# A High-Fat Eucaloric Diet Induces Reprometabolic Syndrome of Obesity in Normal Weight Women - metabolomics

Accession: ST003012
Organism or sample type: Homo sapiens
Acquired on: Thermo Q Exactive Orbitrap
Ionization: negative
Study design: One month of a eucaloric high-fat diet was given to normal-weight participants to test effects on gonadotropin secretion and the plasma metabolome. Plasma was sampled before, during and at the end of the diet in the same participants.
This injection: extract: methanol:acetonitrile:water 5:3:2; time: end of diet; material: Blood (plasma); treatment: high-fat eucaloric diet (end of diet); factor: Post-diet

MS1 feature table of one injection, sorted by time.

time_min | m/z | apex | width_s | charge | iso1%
3.51 | 154.040 | 1.5e5 | 41 | - | -
3.51 | 267.100 | 1.5e5 | 20 | - | -
3.51 | 306.122 | 1.4e5 | 39 | - | -
3.51 | 256.095 | 1.4e5 | 50 | - | -
3.51 | 236.069 | 1.4e5 | 25 | - | -
3.51 | 296.127 | 1.4e5 | 31 | - | -
3.51 | 294.123 | 1.3e5 | 5 | - | -
3.51 | 203.104 | 1.3e5 | 44 | - | -
3.51 | 254.080 | 1.3e5 | 20 | - | -
3.51 | 244.095 | 1.1e5 | 4 | - | -
3.51 | 100.003 | 1.1e5 | 9 | - | -
3.51 | 593.479 | 1.0e5 | 3 | - | -
3.51 | 259.095 | 9.9e4 | 9 | - | -
3.51 | 242.080 | 9.8e4 | 4 | - | -
3.51 | 346.154 | 9.6e4 | 12 | - | -
3.51 | 256.132 | 9.6e4 | 8 | - | -
3.51 | 168.056 | 7.8e4 | 5 | - | -
3.52 | 148.014 | 1.9e5 | 19 | - | -
3.52 | 299.099 | 8.7e4 | 6 | - | -
3.52 | 166.025 | 5.9e4 | 4 | - | -
3.52 | 139.014 | 9.8e4 | 15 | - | -
3.53 | 141.029 | 1.1e5 | 42 | - | -
3.54 | 92.013 | 8.0e4 | 5 | - | -
3.55 | 285.083 | 9.5e4 | 6 | - | -
3.55 | 751.548 | 8.5e4 | 4 | - | -
3.55 | 743.544 | 6.6e4 | 3 | - | -
3.56 | 87.007 | 8.0e4 | 3 | - | -
3.56 | 215.093 | 7.9e4 | 5 | - | -
3.56 | 688.582 | 7.0e4 | 4 | - | -
3.56 | 241.084 | 3.1e5 | 50 | - | -
3.56 | 135.038 | 1.6e5 | 26 | - | -
3.56 | 267.120 | 7.8e4 | 2 | - | -
3.56 | 359.149 | 7.8e4 | 2 | - | -
3.57 | 175.025 | 2.4e5 | 12 | - | -
3.57 | 212.057 | 2.0e5 | 23 | - | -
3.57 | 168.031 | 2.0e5 | 5 | - | -
3.57 | 172.051 | 1.5e5 | 41 | - | -
3.57 | 216.052 | 1.3e5 | 27 | - | -
3.57 | 129.019 | 1.1e5 | 16 | - | -
3.57 | 105.019 | 1.1e5 | 21 | - | -
3.57 | 139.025 | 1.0e5 | 4 | - | -
3.57 | 197.046 | 9.6e4 | 6 | - | -
3.57 | 99.990 | 8.7e4 | 4 | - | -
3.57 | 137.009 | 7.6e4 | 3 | - | -
3.57 | 197.065 | 7.3e4 | 4 | - | -
3.57 | 130.027 | 1.7e5 | 11 | - | -
3.57 | 79.016 | 9.1e4 | 6 | - | -
3.58 | 109.014 | 8.2e4 | 4 | - | -
3.59 | 116.923 | 3.2e5 | 7 | - | -
3.59 | 164.057 | 2.0e5 | 42 | - | -
3.59 | 207.088 | 9.1e4 | 10 | - | -
3.59 | 66.016 | 8.0e4 | 15 | - | -
3.59 | 159.041 | 7.0e4 | 7 | - | -
3.59 | 473.386 | 6.3e4 | 1 | - | -
3.60 | 116.924 | 3.3e5 | 4 | - | -
3.60 | 117.027 | 1.4e5 | 37 | - | -
3.60 | 108.040 | 6.9e4 | 2 | - | -
3.60 | 171.030 | 2.5e5 | 14 | - | -
3.60 | 135.019 | 2.4e5 | 43 | - | -
3.60 | 185.046 | 2.2e5 | 23 | - | -
3.60 | 198.042 | 2.2e5 | 17 | - | -
3.60 | 239.069 | 1.6e5 | 26 | - | -
3.60 | 225.053 | 1.1e5 | 6 | - | -
3.60 | 176.021 | 8.0e4 | 3 | - | -
3.60 | 228.053 | 7.2e4 | 3 | - | -
3.60 | 162.049 | 6.8e4 | 7 | - | -
3.61 | 295.143 | 8.3e4 | 11 | - | -
3.61 | 160.025 | 1.7e5 | 20 | - | -
3.61 | 103.016 | 1.5e5 | 2 | - | -
3.61 | 149.009 | 1.5e5 | 21 | - | -
3.61 | 229.048 | 8.0e4 | 3 | - | -
3.61 | 100.022 | 7.9e4 | 6 | - | -
3.62 | 203.068 | 1.4e5 | 53 | - | -
3.63 | 179.020 | 1.1e5 | 9 | - | -
3.63 | 248.080 | 9.3e4 | 3 | - | -
3.63 | 242.080 | 8.9e4 | 5 | - | -
3.64 | 156.031 | 3.6e5 | 15 | - | -
3.64 | 144.019 | 3.3e5 | 18 | - | -
3.64 | 133.998 | 2.4e5 | 18 | - | -
3.64 | 114.008 | 2.3e5 | 18 | - | -
3.64 | 142.015 | 2.2e5 | 6 | - | -
3.64 | 140.024 | 1.7e5 | 23 | - | -
3.64 | 183.030 | 1.6e5 | 2 | - | -
3.64 | 184.026 | 1.5e5 | 12 | - | -
3.64 | 174.030 | 9.7e4 | 6 | - | -
3.64 | 180.033 | 8.8e4 | 6 | - | -
3.64 | 121.022 | 8.3e4 | 6 | - | -
3.64 | 346.154 | 7.2e4 | 5 | - | -
3.64 | 267.120 | 7.7e4 | 3 | - | -
3.65 | 159.999 | 1.8e5 | 17 | - | -
3.65 | 121.003 | 1.7e5 | 31 | - | -
3.65 | 171.041 | 1.2e5 | 19 | - | -
3.65 | 124.998 | 1.1e5 | 27 | - | -
3.65 | 211.081 | 1.0e5 | 18 | - | -
3.65 | 128.009 | 1.0e5 | 23 | - | -
3.65 | 294.123 | 1.0e5 | 2 | - | -
3.65 | 201.041 | 9.5e4 | 7 | - | -
3.65 | 137.993 | 8.9e4 | 3 | - | -
3.65 | 180.041 | 8.4e4 | 28 | - | -
3.65 | 109.014 | 7.5e4 | 5 | - | -
3.65 | 149.035 | 7.3e4 | 7 | - | -
3.65 | 251.080 | 7.0e4 | 4 | - | -
3.65 | 258.100 | 6.9e4 | 3 | - | -
3.65 | 266.080 | 6.3e4 | 2 | - | -
3.66 | 119.024 | 4.0e5 | 45 | - | -
3.66 | 209.058 | 2.3e5 | 28 | - | -
3.66 | 144.030 | 1.7e5 | 22 | - | -
3.66 | 175.081 | 7.7e4 | 3 | - | -
3.66 | 156.039 | 6.5e4 | 4 | - | -
3.66 | 292.107 | 6.0e4 | 2 | - | -
3.66 | 116.923 | 3.4e5 | 4 | - | -
3.66 | 262.988 | 8.3e4 | 7 | - | -
3.66 | 167.057 | 8.0e4 | 4 | - | -
3.66 | 132.032 | 7.3e4 | 6 | - | -
3.67 | 294.111 | 9.5e4 | 2 | - | -
3.67 | 334.154 | 7.9e4 | 3 | - | -
3.67 | 213.097 | 7.8e4 | 5 | - | -
3.67 | 101.034 | 6.4e4 | 3 | - | -
3.67 | 330.122 | 7.0e4 | 6 | - | -
3.68 | 158.975 | 1.5e5 | 15 | - | -
3.68 | 159.942 | 8.3e4 | 8 | - | -
3.68 | 299.099 | 7.4e4 | 4 | - | -
3.69 | 127.014 | 1.2e5 | 42 | - | -
3.69 | 256.132 | 9.4e4 | 5 | - | -
3.70 | 165.041 | 3.0e5 | 23 | - | -
3.70 | 190.036 | 2.1e5 | 4 | - | -
3.70 | 172.026 | 2.1e5 | 14 | - | -
3.70 | 93.027 | 1.9e5 | 42 | - | -
3.70 | 162.030 | 1.9e5 | 18 | - | -
3.70 | 126.030 | 1.8e5 | 35 | - | -
3.70 | 161.010 | 1.7e5 | 4 | - | -
3.70 | 148.025 | 1.6e5 | 21 | - | -
3.70 | 183.042 | 1.6e5 | 22 | - | -
3.70 | 204.052 | 1.5e5 | 5 | - | -
3.70 | 140.009 | 1.3e5 | 25 | - | -
3.70 | 201.052 | 1.3e5 | 23 | - | -
3.70 | 229.048 | 1.2e5 | 2 | - | -
3.70 | 160.014 | 8.9e4 | 2 | - | -
3.70 | 183.030 | 8.7e4 | 2 | - | -
3.70 | 158.059 | 7.8e4 | 2 | - | -
3.70 | 133.014 | 4.0e5 | 3 | - | -
3.70 | 136.014 | 3.4e5 | 20 | - | -
3.70 | 85.003 | 3.0e5 | 36 | - | -
3.70 | 151.025 | 2.7e5 | 3 | - | -
3.70 | 121.014 | 2.5e5 | 3 | - | -
3.70 | 121.998 | 2.1e5 | 21 | - | -
3.70 | 202.036 | 1.4e5 | 14 | - | -
3.70 | 106.047 | 1.1e5 | 7 | - | -
3.70 | 82.016 | 8.8e4 | 3 | - | -
3.70 | 238.110 | 7.9e4 | 7 | - | -
3.71 | 132.922 | 1.8e5 | 9 | - | -
3.71 | 93.019 | 1.5e5 | 5 | - | -
3.71 | 139.025 | 9.2e4 | 2 | - | -
3.71 | 103.016 | 8.5e4 | 3 | - | -
3.71 | 106.051 | 8.1e4 | 3 | - | -
3.72 | 167.035 | 1.4e5 | 22 | - | -
3.72 | 236.094 | 1.1e5 | 4 | - | -
3.72 | 206.076 | 7.9e4 | 5 | - | -
3.73 | 176.057 | 3.1e5 | 50 | - | -
3.73 | 284.127 | 1.0e5 | 4 | - | -
3.73 | 176.065 | 9.0e4 | 14 | - | -
3.73 | 163.098 | 8.6e4 | 13 | - | -
3.73 | 106.048 | 7.7e4 | 4 | - | -
3.73 | 294.111 | 7.5e4 | 2 | - | -
3.73 | 147.075 | 6.7e4 | 6 | - | -
3.73 | 258.100 | 6.4e4 | 3 | - | -
3.73 | 182.950 | 2.1e5 | 12 | - | -
3.73 | 156.944 | 1.9e5 | 12 | - | -
3.73 | 205.966 | 1.4e5 | 9 | - | -
3.73 | 140.939 | 1.2e5 | 14 | - | -
3.73 | 201.957 | 1.2e5 | 12 | - | -
3.73 | 248.080 | 1.1e5 | 5 | - | -
3.73 | 185.074 | 7.0e4 | 4 | - | -
3.73 | 186.066 | 6.8e4 | 3 | - | -
3.73 | 688.582 | 6.5e4 | 4 | - | -
3.74 | 137.071 | 8.7e4 | 4 | - | -
3.74 | 259.095 | 8.1e4 | 3 | - | -
3.75 | 346.993 | 3.3e5 | 4 | - | -
3.75 | 885.550 | 2.4e5 | 4 | 1 | 40
3.75 | 890.465 | 1.3e5 | 4 | - | -
3.75 | 220.084 | 1.0e5 | 5 | - | -
3.75 | 215.093 | 9.4e4 | 4 | - | -
3.75 | 174.933 | 8.7e4 | 5 | - | -
3.75 | 473.385 | 8.6e4 | 4 | - | -
3.75 | 139.061 | 8.3e4 | 3 | - | -
3.75 | 207.088 | 8.2e4 | 3 | - | -
3.75 | 150.049 | 8.0e4 | 9 | - | -
3.75 | 168.077 | 7.6e4 | 3 | - | -
3.75 | 151.070 | 7.5e4 | 8 | - | -
3.75 | 152.082 | 7.4e4 | 8 | - | -
3.75 | 232.120 | 6.7e4 | 2 | - | -
3.75 | 189.097 | 6.6e4 | 5 | - | -
3.75 | 113.071 | 6.6e4 | 4 | - | -
3.75 | 148.087 | 6.5e4 | 7 | - | -
3.75 | 188.082 | 6.4e4 | 2 | - | -
3.75 | 79.029 | 2.6e5 | 54 | - | -
3.75 | 288.073 | 1.9e5 | 1 | - | -
3.75 | 87.839 | 1.2e5 | 3 | - | -
3.75 | 190.061 | 9.9e4 | 5 | - | -
3.76 | 194.049 | 1.6e5 | 3 | - | -
3.76 | 231.088 | 6.6e4 | 3 | - | -
3.77 | 595.495 | 1.1e5 | 5 | - | -
3.77 | 891.468 | 6.3e4 | 3 | - | -
3.77 | 742.540 | 4.0e5 | 4 | 1 | 47
3.77 | 700.529 | 3.3e5 | 4 | 1 | 36
3.77 | 722.514 | 2.9e5 | 4 | 1 | 54
3.77 | 716.524 | 2.3e5 | 4 | 1 | 43
3.77 | 792.578 | 2.2e5 | 2 | - | -
3.77 | 87.839 | 1.4e5 | 2 | - | -
3.77 | 818.592 | 1.2e5 | 2 | 1 | 50
3.77 | 776.561 | 1.1e5 | 4 | 1 | 47
3.77 | 82.947 | 7.2e4 | 3 | - | -
3.77 | 80.729 | 6.4e4 | 2 | - | -
3.77 | 83.171 | 6.1e4 | 2 | - | -
3.77 | 842.592 | 5.7e4 | 5 | - | -
3.77 | 92.727 | 5.3e4 | 3 | - | -
3.78 | 160.935 | 3.7e5 | 4 | 1 | 13
3.78 | 816.578 | 2.2e5 | 6 | - | -
3.78 | 238.913 | 7.1e4 | 2 | - | -
3.78 | 116.914 | 5.5e4 | 4 | - | -
3.78 | 174.886 | 4.6e4 | 3 | - | -
3.78 | 256.846 | 2.8e5 | 3 | - | -
3.78 | 351.203 | 1.8e5 | 3 | - | -
3.78 | 579.358 | 1.2e5 | 4 | - | -
3.78 | 201.906 | 7.3e4 | 2 | - | -
3.78 | 164.034 | 6.4e4 | 2 | - | -
3.78 | 453.271 | 5.6e4 | 2 | - | -
3.78 | 257.847 | 5.0e4 | 3 | - | -
3.78 | 814.501 | 4.4e4 | 2 | - | -
3.79 | 285.083 | 3.9e5 | 4 | - | -
3.79 | 248.961 | 3.3e5 | 2 | - | -
3.79 | 858.527 | 1.2e5 | 3 | 1 | 60
3.79 | 102.955 | 1.2e5 | 3 | - | -
3.79 | 316.948 | 9.9e4 | 1 | - | -
3.79 | 252.904 | 9.3e4 | 2 | - | -
3.79 | 132.029 | 7.5e4 | 1 | - | -
3.79 | 857.676 | 7.0e4 | 4 | - | -
3.79 | 816.520 | 6.1e4 | 2 | - | -
3.79 | 832.512 | 5.8e4 | 3 | - | -
3.79 | 185.915 | 5.5e4 | 2 | - | -
3.79 | 104.952 | 4.7e4 | 2 | - | -
3.79 | 91.002 | 4.0e5 | 2 | - | -
3.79 | 180.972 | 3.4e5 | 2 | - | -
3.79 | 101.932 | 2.4e5 | 4 | - | -
3.79 | 173.056 | 2.2e5 | 1 | - | -
3.79 | 134.046 | 2.1e5 | 3 | - | -
3.79 | 262.976 | 1.9e5 | 2 | - | -
3.79 | 524.279 | 1.7e5 | 3 | 1 | 35
3.79 | 387.115 | 1.4e5 | 2 | - | -
3.79 | 145.923 | 1.4e5 | 4 | - | -
3.79 | 828.577 | 1.1e5 | 3 | 1 | 49
3.79 | 98.938 | 1.0e5 | 4 | - | -
3.79 | 154.995 | 9.8e4 | 2 | - | -
3.79 | 330.964 | 8.9e4 | 2 | - | -
3.79 | 129.975 | 8.7e4 | 3 | - | -
3.79 | 102.018 | 8.4e4 | 2 | - | -
3.79 | 130.050 | 6.2e4 | 2 | - | -
3.79 | 102.931 | 5.5e4 | 3 | - | -
3.79 | 850.561 | 5.0e4 | 3 | - | -
3.79 | 202.046 | 4.8e4 | 1 | - | -
3.79 | 167.020 | 4.5e4 | 2 | - | -
3.79 | 242.176 | 3.4e4 | 3 | - | -
3.79 | 113.925 | 3.0e4 | 3 | - | -
3.80 | 747.567 | 2.6e5 | 5 | 1 | 43
3.80 | 564.331 | 2.5e5 | 3 | 1 | 29
3.80 | 194.988 | 1.6e5 | 3 | - | -
3.80 | 634.335 | 1.2e5 | 2 | 1 | 33
3.80 | 342.000 | 1.2e5 | 2 | - | -
3.80 | 159.040 | 8.6e4 | 2 | - | -
3.80 | 341.109 | 7.6e4 | 2 | - | -
3.80 | 117.054 | 6.7e4 | 5 | - | -
3.80 | 131.070 | 6.3e4 | 4 | - | -
3.80 | 638.368 | 4.7e4 | 2 | - | -
3.80 | 538.316 | 4.5e4 | 2 | - | -
3.80 | 125.023 | 3.0e4 | 2 | - | -
3.80 | 786.530 | 2.5e5 | 5 | 1 | 44
3.80 | 128.958 | 1.7e5 | 3 | - | -
3.80 | 517.245 | 1.0e5 | 2 | - | -
3.80 | 856.511 | 1.0e5 | 3 | 1 | 64
3.80 | 461.965 | 8.9e4 | 2 | - | -
3.80 | 636.351 | 8.7e4 | 5 | - | -
3.80 | 137.023 | 7.4e4 | 7 | - | -
3.80 | 476.279 | 6.7e4 | 3 | - | -
3.80 | 203.082 | 6.5e4 | 2 | - | -
3.80 | 666.400 | 6.4e4 | 4 | - | -
3.80 | 648.350 | 6.3e4 | 3 | - | -
3.80 | 650.367 | 6.2e4 | 4 | - | -
3.80 | 401.131 | 5.9e4 | 2 | - | -
3.80 | 368.985 | 5.2e4 | 2 | - | -
3.80 | 126.055 | 4.7e4 | 30 | - | -
3.80 | 276.992 | 4.6e4 | 2 | - | -
3.80 | 92.839 | 4.4e4 | 3 | - | -
3.80 | 656.320 | 4.0e4 | 1 | - | -
3.80 | 189.016 | 4.0e4 | 3 | - | -
3.80 | 112.003 | 3.9e4 | 4 | - | -
3.80 | 144.066 | 3.8e4 | 2 | - | -
3.81 | 347.003 | 3.3e5 | 4 | - | -
3.81 | 348.001 | 3.2e5 | 4 | - | -
3.81 | 155.990 | 2.4e5 | 1 | - | -
3.81 | 71.012 | 2.1e5 | 23 | - | -
3.81 | 142.974 | 1.7e5 | 4 | - | -
3.81 | 172.997 | 1.5e5 | 4 | - | -
3.81 | 578.347 | 1.4e5 | 4 | - | -
3.81 | 348.998 | 1.3e5 | 3 | - | -
3.81 | 478.294 | 1.3e5 | 5 | - | -
3.81 | 165.018 | 1.3e5 | 8 | - | -
3.81 | 480.310 | 1.1e5 | 7 | - | -
3.81 | 103.039 | 7.7e4 | 25 | - | -
3.81 | 105.018 | 7.3e4 | 18 | - | -
3.81 | 209.004 | 6.8e4 | 4 | - | -
3.81 | 138.970 | 5.4e4 | 6 | - | -
3.81 | 164.071 | 5.1e4 | 2 | - | -
3.81 | 99.007 | 4.8e4 | 16 | - | -
3.81 | 84.989 | 4.3e4 | 2 | - | -
3.82 | 810.530 | 1.8e5 | 6 | 1 | 51
3.82 | 506.325 | 7.2e4 | 6 | - | -
3.82 | 208.934 | 5.4e4 | 1 | - | -
3.82 | 761.582 | 1.8e5 | 4 | 1 | 45
3.82 | 156.990 | 1.7e5 | 4 | - | -
3.82 | 589.335 | 1.3e5 | 4 | - | -
3.82 | 793.583 | 9.7e4 | 6 | - | -
3.82 | 241.092 | 8.5e4 | 5 | - | -
3.82 | 198.931 | 6.9e4 | 9 | - | -
3.82 | 528.310 | 3.4e4 | 2 | - | -
3.83 | 272.883 | 2.6e5 | 3 | - | -
3.83 | 192.911 | 1.9e5 | 4 | - | -
3.83 | 117.018 | 1.6e5 | 6 | - | -
3.83 | 156.944 | 1.2e5 | 5 | - | -
3.83 | 817.581 | 1.1e5 | 6 | - | -
3.83 | 145.032 | 8.5e4 | 12 | - | -
3.83 | 273.883 | 5.4e4 | 3 | - | -
3.83 | 217.046 | 5.2e4 | 5 | - | -
3.83 | 351.998 | 4.4e4 | 2 | - | -
3.83 | 171.019 | 4.3e4 | 13 | - | -
3.83 | 680.415 | 3.5e4 | 2 | - | -
3.83 | 175.079 | 3.5e4 | 2 | - | -
3.83 | 114.055 | 6.4e4 | 2 | - | -
3.83 | 115.002 | 6.1e4 | 12 | - | -
3.83 | 552.331 | 5.0e4 | 5 | - | -
3.83 | 114.948 | 5.0e4 | 4 | - | -
3.83 | 227.101 | 4.7e4 | 2 | - | -
3.83 | 302.963 | 4.5e4 | 6 | - | -
3.83 | 278.964 | 3.9e4 | 2 | - | -
3.84 | 127.050 | 2.3e5 | 38 | - | -
3.84 | 215.009 | 1.1e5 | 14 | - | -
3.84 | 106.043 | 6.9e4 | 6 | - | -
3.84 | 213.085 | 6.7e4 | 5 | - | -
3.84 | 162.019 | 5.4e4 | 5 | - | -
3.84 | 116.940 | 5.3e4 | 8 | - | -
3.84 | 171.138 | 4.7e4 | 23 | - | -
3.84 | 162.030 | 3.3e4 | 2 | - | -
3.85 | 129.054 | 1.9e5 | 22 | - | -
3.85 | 242.080 | 5.3e4 | 6 | - | -
3.85 | 146.024 | 5.0e4 | 21 | - | -
3.85 | 203.030 | 4.8e4 | 3 | - | -
3.85 | 176.894 | 4.6e4 | 3 | - | -
3.85 | 201.113 | 4.4e4 | 4 | - | -
3.85 | 325.185 | 4.2e4 | 3 | - | -
3.85 | 288.948 | 4.1e4 | 6 | - | -
3.85 | 500.279 | 3.5e5 | 4 | 1 | 25
3.85 | 299.099 | 2.1e5 | 9 | - | -
3.85 | 145.061 | 1.1e5 | 4 | - | -
3.85 | 88.039 | 8.7e4 | 3 | - | -
3.85 | 365.219 | 6.4e4 | 9 | - | -
3.85 | 339.928 | 3.7e4 | 5 | - | -
3.85 | 153.030 | 3.4e4 | 5 | - | -
3.86 | 221.958 | 3.8e5 | 15 | - | -
3.86 | 131.081 | 3.8e5 | 8 | - | -
3.86 | 257.925 | 3.2e5 | 19 | - | -
3.86 | 271.941 | 2.0e5 | 11 | - | -
3.86 | 344.006 | 9.5e4 | 5 | - | -
3.86 | 171.102 | 9.4e4 | 13 | - | -
3.86 | 608.319 | 8.9e4 | 6 | - | -
3.86 | 233.867 | 8.7e4 | 10 | - | -
3.86 | 325.913 | 7.9e4 | 7 | - | -
3.86 | 142.943 | 7.2e4 | 12 | - | -
3.86 | 640.293 | 6.6e4 | 5 | - | -
3.86 | 241.144 | 6.2e4 | 5 | - | -
3.86 | 622.335 | 6.0e4 | 7 | - | -
3.86 | 279.233 | 5.9e4 | 5 | - | -
3.86 | 211.073 | 5.6e4 | 6 | - | -
3.86 | 238.969 | 5.5e4 | 9 | - | -
3.86 | 182.950 | 5.0e4 | 4 | - | -
3.86 | 151.070 | 5.0e4 | 6 | - | -
3.86 | 201.089 | 5.0e4 | 7 | - | -
3.86 | 237.089 | 4.9e4 | 5 | - | -
3.86 | 174.886 | 3.7e4 | 2 | - | -
3.86 | 199.170 | 3.6e4 | 5 | - | -
3.86 | 117.923 | 3.5e4 | 5 | - | -
3.86 | 240.160 | 3.5e4 | 3 | - | -
3.86 | 201.906 | 3.4e4 | 2 | - | -
3.86 | 241.217 | 3.3e4 | 3 | - | -
3.86 | 116.924 | 3.0e5 | 2 | - | -
3.86 | 281.249 | 1.7e5 | 5 | 1 | 24
3.86 | 211.919 | 8.6e4 | 19 | - | -
3.86 | 196.062 | 6.4e4 | 7 | - | -
3.86 | 227.201 | 6.1e4 | 9 | - | -
3.86 | 159.030 | 5.5e4 | 5 | - | -
3.86 | 153.066 | 5.4e4 | 7 | - | -
3.86 | 131.060 | 5.4e4 | 6 | - | -
